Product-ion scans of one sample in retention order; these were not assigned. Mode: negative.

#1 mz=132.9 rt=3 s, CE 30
132.9 100

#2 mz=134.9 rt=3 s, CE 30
50.0 1
59.9 1
68.0 1
70.0 1
71.1 1
74.1 1
82.0 1
85.0 1
100.0 1
111.1 1
120.0 1
120.0 1
129.0 1
134.9 100

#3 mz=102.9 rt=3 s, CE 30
53.7 15
59.0 59
61.2 13
62.1 12
75.4 15
87.9 100
102.9 20

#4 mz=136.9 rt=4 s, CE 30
63.9 2
69.0 2
92.9 18
108.9 2
116.4 2
136.9 100

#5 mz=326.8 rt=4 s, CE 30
58.0 11
62.2 11
70.7 10
92.9 44
103.4 10
112.8 10
132.2 10
136.9 100
153.9 10
180.9 44
183.4 12
222.5 12
327.0 14

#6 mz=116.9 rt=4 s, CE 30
60.6 4
67.0 4
71.1 4
80.0 4
93.0 4
99.9 21
116.9 100

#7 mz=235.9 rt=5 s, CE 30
55.2 38
56.5 40
81.9 42
87.9 51
88.6 41
95.9 36
103.9 100
106.9 45
138.9 42
167.9 40

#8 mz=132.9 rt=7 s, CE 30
93.1 1
123.5 1
132.9 100

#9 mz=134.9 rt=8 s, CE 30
134.9 100

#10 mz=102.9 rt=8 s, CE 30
57.2 15
57.6 15
59.0 42
69.3 16
78.1 14
87.9 100
96.5 19

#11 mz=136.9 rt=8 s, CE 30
53.3 2
61.1 2
68.9 2
79.0 4
92.9 10
94.0 2
104.8 3
136.9 100

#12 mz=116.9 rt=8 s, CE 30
56.7 4
63.4 3
64.8 3
71.3 3
72.4 3
77.2 3
99.9 21
116.9 100

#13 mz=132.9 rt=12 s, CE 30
107.0 1
113.3 1
132.9 100

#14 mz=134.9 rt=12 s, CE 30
62.3 1
91.0 1
97.2 1
130.5 1
134.9 100

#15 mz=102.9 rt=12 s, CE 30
59.0 89
69.9 45
74.0 41
82.6 38
86.9 54
87.9 100

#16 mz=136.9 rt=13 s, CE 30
80.6 3
87.0 3
92.9 10
108.1 3
127.5 3
136.9 100

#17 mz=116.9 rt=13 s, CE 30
55.1 3
56.0 2
67.3 3
75.5 2
81.5 3
94.9 2
99.9 28
116.9 100
117.0 4

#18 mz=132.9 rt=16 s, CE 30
60.4 1
64.7 1
66.9 1
124.9 1
132.9 100

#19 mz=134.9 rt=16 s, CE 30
67.0 1
134.9 100

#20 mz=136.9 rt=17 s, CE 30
52.2 3
56.3 2
57.3 2
59.0 2
61.4 3
61.7 2
62.4 2
62.5 3
89.7 3
92.9 9
108.9 3
111.0 3
118.0 3
136.9 100

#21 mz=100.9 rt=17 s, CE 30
51.1 15
52.1 15
61.8 15
100.9 27
100.9 100

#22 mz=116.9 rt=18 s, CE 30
51.4 1
51.7 1
99.9 27
112.2 1
116.9 100
117.0 2

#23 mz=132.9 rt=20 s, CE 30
60.4 1
80.5 1
132.9 100

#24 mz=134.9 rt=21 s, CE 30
125.4 1
134.9 100
134.9 4

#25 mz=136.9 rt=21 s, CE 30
62.5 3
71.0 4
74.7 4
92.9 6
136.9 100

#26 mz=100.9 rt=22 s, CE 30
50.4 7
60.3 7
69.2 9
72.9 8
76.5 8
79.4 7
83.7 8
100.9 13
100.9 18
100.9 100

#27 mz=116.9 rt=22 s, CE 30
73.0 1
99.9 25
116.9 100
117.0 1

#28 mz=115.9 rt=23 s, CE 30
51.1 12
62.8 12
83.6 13
86.9 15
89.0 30
93.6 13
99.9 100
115.9 15
116.0 27

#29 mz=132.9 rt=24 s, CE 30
56.5 1
58.3 2
118.9 1
132.9 100

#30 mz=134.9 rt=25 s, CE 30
50.2 1
53.9 1
54.0 1
56.6 1
58.1 2
65.0 1
74.2 2
79.1 2
86.2 1
134.9 100
134.9 8

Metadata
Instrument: Thermo Q Exactive HF hybrid Orbitrap
Run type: pooled QC
This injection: material: HEK cells; chromatography: HILIC; XBridge BEH Amide (100 x 2.1mm,2.5um)
Data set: Photoaffinity ligand of Cystic Fibrosis corrector VX-445 identifies SCCPDH as an off-target
